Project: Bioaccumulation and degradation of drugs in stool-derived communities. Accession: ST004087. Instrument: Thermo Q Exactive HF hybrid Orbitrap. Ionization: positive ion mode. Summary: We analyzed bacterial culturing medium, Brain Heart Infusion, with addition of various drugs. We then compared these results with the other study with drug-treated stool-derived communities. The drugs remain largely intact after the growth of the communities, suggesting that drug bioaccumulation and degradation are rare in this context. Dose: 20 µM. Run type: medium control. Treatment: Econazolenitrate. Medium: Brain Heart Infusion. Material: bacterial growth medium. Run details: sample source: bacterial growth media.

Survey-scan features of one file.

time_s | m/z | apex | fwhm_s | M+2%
148 | 300.2030 | 5.0e5 | 2 | -
148 | 84.2664 | 5.0e5 | 2 | -
148 | 326.7052 | 5.0e5 | 2 | -
148 | 72.6010 | 4.8e5 | 2 | -
148 | 710.4567 | 4.5e5 | 2 | -
148 | 229.0933 | 4.0e5 | 2 | -
148 | 163.3489 | 3.4e5 | 2 | -
148 | 270.1562 | 1.8e6 | 2 | -
148 | 652.9052 | 1.6e6 | 2 | -
148 | 274.1762 | 1.5e6 | 3 | -
148 | 357.2134 | 1.5e6 | 3 | -
148 | 72.4895 | 1.4e6 | 2 | -
148 | 157.0973 | 1.3e6 | 3 | -
148 | 155.0816 | 1.2e6 | 3 | -
148 | 72.5997 | 7.5e5 | 2 | -
148 | 163.1023 | 7.2e5 | 2 | -
148 | 391.2085 | 6.0e5 | 3 | -
148 | 866.5353 | 5.2e5 | 2 | -
148 | 370.1742 | 4.6e5 | 2 | -
148 | 185.0922 | 4.0e5 | 2 | -
149 | 330.2026 | 2.2e6 | 2 | -
149 | 86.0605 | 2.2e6 | 2 | -
149 | 472.2768 | 2.0e6 | 2 | -
149 | 449.2397 | 1.5e6 | 3 | -
149 | 84.0812 | 1.2e6 | 3 | -
149 | 429.2709 | 1.2e6 | 4 | -
149 | 103.0869 | 1.1e6 | 2 | -
149 | 289.1396 | 1.1e6 | 2 | -
149 | 158.0813 | 9.1e5 | 2 | -
149 | 263.1715 | 8.6e5 | 2 | -
149 | 201.1235 | 7.4e5 | 3 | -
149 | 254.1137 | 5.6e5 | 2 | -
149 | 198.1239 | 5.1e5 | 2 | -
149 | 238.1074 | 4.9e5 | 2 | -
149 | 350.1730 | 4.8e5 | 3 | -
149 | 212.1031 | 4.4e5 | 4 | -
149 | 295.1767 | 4.3e5 | 3 | -
149 | 118.5973 | 4.2e5 | 2 | -
149 | 708.4289 | 4.1e5 | 2 | -
149 | 525.3048 | 4.0e5 | 2 | -
149 | 479.2982 | 3.8e5 | 2 | -
149 | 244.1294 | 3.6e5 | 2 | -
149 | 286.1763 | 4.9e6 | 2 | -
149 | 411.2604 | 4.7e6 | 3 | -
149 | 378.2025 | 4.4e6 | 3 | -
149 | 130.0864 | 3.8e6 | 2 | -
149 | 181.0972 | 2.9e6 | 2 | -
149 | 546.2926 | 2.2e6 | 2 | -
149 | 367.1501 | 2.1e6 | 2 | -
149 | 262.1188 | 1.9e6 | 2 | -
149 | 187.1078 | 1.8e6 | 2 | -
149 | 373.2447 | 1.8e6 | 2 | -
149 | 245.1499 | 1.8e6 | 2 | -
149 | 470.2977 | 1.5e6 | 4 | -
149 | 698.4087 | 1.3e6 | 2 | -
149 | 365.1922 | 9.5e5 | 3 | -
149 | 415.2554 | 9.0e5 | 4 | -
149 | 218.1022 | 7.9e5 | 2 | -
149 | 447.2271 | 7.7e5 | 3 | -
149 | 147.0896 | 6.6e5 | 2 | -
149 | 723.4400 | 6.5e5 | 2 | -
149 | 229.1185 | 6.5e5 | 3 | -
149 | 294.1547 | 6.2e5 | 2 | -
149 | 226.0823 | 6.1e5 | 2 | -
149 | 484.2407 | 5.0e5 | 2 | -
149 | 226.1186 | 4.2e5 | 2 | -
149 | 513.3034 | 3.6e5 | 4 | -
149 | 488.2521 | 3.5e5 | 3 | -
149 | 402.2350 | 3.5e5 | 2 | -
149 | 375.2242 | 3.4e5 | 2 | -
149 | 433.2423 | 3.7e6 | 1 | -
149 | 245.1609 | 3.5e6 | 2 | -
149 | 681.3222 | 3.3e6 | 2 | -
149 | 328.1393 | 2.3e6 | 2 | -
149 | 780.3907 | 2.3e6 | 2 | -
149 | 245.1245 | 2.0e6 | 3 | -
149 | 141.0659 | 1.6e6 | 2 | -
149 | 122.0636 | 1.5e6 | 2 | -
149 | 354.2001 | 1.5e6 | 2 | -
149 | 310.1742 | 1.4e6 | 2 | -
149 | 568.2742 | 1.3e6 | 2 | -
149 | 118.0651 | 1.3e6 | 4 | -
149 | 401.2871 | 1.2e6 | 2 | -
149 | 400.1846 | 1.2e6 | 2 | -
149 | 183.1129 | 1.2e6 | 2 | -
149 | 720.3898 | 1.0e6 | 1 | -
149 | 224.1757 | 9.7e5 | 2 | -
149 | 620.2731 | 9.1e5 | 2 | -
149 | 359.2292 | 8.5e5 | 4 | -
149 | 105.0372 | 8.2e5 | 2 | -
149 | 588.3035 | 7.8e5 | 2 | -
149 | 156.0769 | 7.8e5 | 2 | -
149 | 136.0619 | 4.5e5 | 5 | -
149 | 322.1746 | 4.3e5 | 2 | -
149 | 312.1919 | 4.3e5 | 3 | -
149 | 316.1504 | 4.2e5 | 3 | -
149 | 506.2975 | 4.0e5 | 2 | -
149 | 251.1369 | 3.9e5 | 2 | -
149 | 310.1287 | 3.7e5 | 2 | -
149 | 72.0449 | 3.7e5 | 2 | -
150 | 225.1211 | 4.4e6 | 2 | -
150 | 708.3811 | 2.1e6 | 2 | -
150 | 243.1341 | 2.1e6 | 3 | -
150 | 551.3000 | 2.1e6 | 2 | -
150 | 573.2819 | 1.8e6 | 2 | -
150 | 562.2910 | 1.4e6 | 2 | -
150 | 89.0714 | 1.2e6 | 3 | -
150 | 696.3671 | 9.4e5 | 1 | -
150 | 134.1127 | 9.4e5 | 2 | -
150 | 245.0898 | 9.1e5 | 2 | -
150 | 555.2451 | 6.7e5 | 6 | -
150 | 313.1435 | 3.5e5 | 6 | -
150 | 525.2672 | 2.1e6 | 2 | -
150 | 247.1031 | 1.9e6 | 4 | -
150 | 607.2753 | 1.2e6 | 2 | -
150 | 730.3624 | 1.2e6 | 2 | -
150 | 350.1212 | 1.1e6 | 2 | -
150 | 194.0224 | 5.8e5 | 2 | -
150 | 451.0655 | 3.5e5 | 3 | -
151 | 124.0871 | 1.4e6 | 4 | -
151 | 547.2489 | 1.3e6 | 3 | -
151 | 315.0904 | 1.3e6 | 3 | -
151 | 267.0717 | 8.5e5 | 2 | -
151 | 259.1031 | 7.7e5 | 3 | -
151 | 641.2698 | 6.7e5 | 2 | -
151 | 383.0780 | 6.0e5 | 3 | -
151 | 675.2626 | 5.8e5 | 2 | -
151 | 798.3500 | 5.0e5 | 2 | -
151 | 331.2087 | 4.4e5 | 2 | -
151 | 335.0590 | 4.4e5 | 2 | -
151 | 372.1031 | 3.9e5 | 2 | -
151 | 327.0905 | 3.9e5 | 2 | -
151 | 104.0706 | 3.1e6 | 2 | -
151 | 245.0511 | 3.0e6 | 2 | -
151 | 294.0325 | 2.2e6 | 2 | -
151 | 313.0383 | 2.0e6 | 2 | -
151 | 381.0258 | 1.5e6 | 2 | -
151 | 136.0758 | 1.1e6 | 2 | -
151 | 215.1270 | 6.2e5 | 2 | -
151 | 569.2308 | 5.2e5 | 2 | -
151 | 449.0136 | 4.8e5 | 2 | -
151 | 497.9949 | 4.6e5 | 2 | -
151 | 565.9823 | 3.8e5 | 2 | -
151 | 517.0009 | 3.6e5 | 2 | -
151 | 709.2576 | 3.5e5 | 2 | -
151 | 498.9015 | 4.2e6 | 3 | -
151 | 362.0201 | 3.9e6 | 2 | -
151 | 566.8890 | 2.6e6 | 3 | -
151 | 634.8763 | 1.5e6 | 3 | -
151 | 236.0716 | 1.4e6 | 4 | -
151 | 637.9620 | 1.2e6 | 2 | -
151 | 702.8636 | 1.2e6 | 3 | -
151 | 430.0076 | 1.1e6 | 2 | -
151 | 437.0864 | 1.0e6 | 2 | -
151 | 165.0548 | 9.5e5 | 2 | -
151 | 369.0986 | 9.2e5 | 2 | -
151 | 705.9502 | 7.5e5 | 2 | -
151 | 770.8516 | 7.4e5 | 3 | -
151 | 505.0737 | 6.3e5 | 1 | -
151 | 201.0871 | 6.1e5 | 2 | -
151 | 838.8387 | 5.4e5 | 2 | -
151 | 703.3041 | 5.0e5 | 3 | -
151 | 236.1122 | 4.6e5 | 3 | -
151 | 577.2268 | 3.6e5 | 4 | -
151 | 123.0442 | 3.3e5 | 2 | -
151 | 637.2185 | 3.3e5 | 2 | -
152 | 434.0001 | 4.7e6 | 2 | -
152 | 86.0604 | 3.8e6 | 1 | -
152 | 501.9877 | 3.0e6 | 2 | -
152 | 185.1149 | 2.1e6 | 4 | -
152 | 569.9751 | 1.7e6 | 2 | -
152 | 176.0659 | 1.1e6 | 4 | -
152 | 170.1004 | 8.8e5 | 2 | -
152 | 105.0427 | 8.7e5 | 3 | -
152 | 573.0612 | 7.7e5 | 2 | -
152 | 132.0033 | 7.2e5 | 3 | -
152 | 773.9365 | 5.3e5 | 2 | -
152 | 126.1367 | 3.6e6 | 3 | -
152 | 117.0741 | 3.1e6 | 1 | -
152 | 399.2352 | 8.9e5 | 3 | -
152 | 437.0495 | 5.1e5 | 2 | -
152 | 96.0811 | 3.5e5 | 2 | -
153 | 146.1176 | 4.5e6 | 3 | -
153 | 301.0748 | 2.3e6 | 2 | -
153 | 521.1598 | 1.1e6 | 2 | -
153 | 376.1871 | 9.3e5 | 5 | -
153 | 80.1314 | 7.3e5 | 3 | -
153 | 296.1583 | 7.2e5 | 4 | -
153 | 206.0401 | 7.0e5 | 2 | -
153 | 519.1860 | 6.4e5 | 2 | -
153 | 381.0623 | 6.4e5 | 2 | -
153 | 589.1468 | 6.0e5 | 2 | -
153 | 275.0616 | 5.6e5 | 2 | -
153 | 275.1003 | 4.3e5 | 2 | -
153 | 449.0499 | 4.3e5 | 2 | -
153 | 541.1678 | 4.3e5 | 2 | -
153 | 413.0883 | 4.1e5 | 2 | -
153 | 274.0277 | 3.7e5 | 2 | -
153 | 271.0669 | 3.5e5 | 3 | -
153 | 360.1520 | 3.3e5 | 2 | -
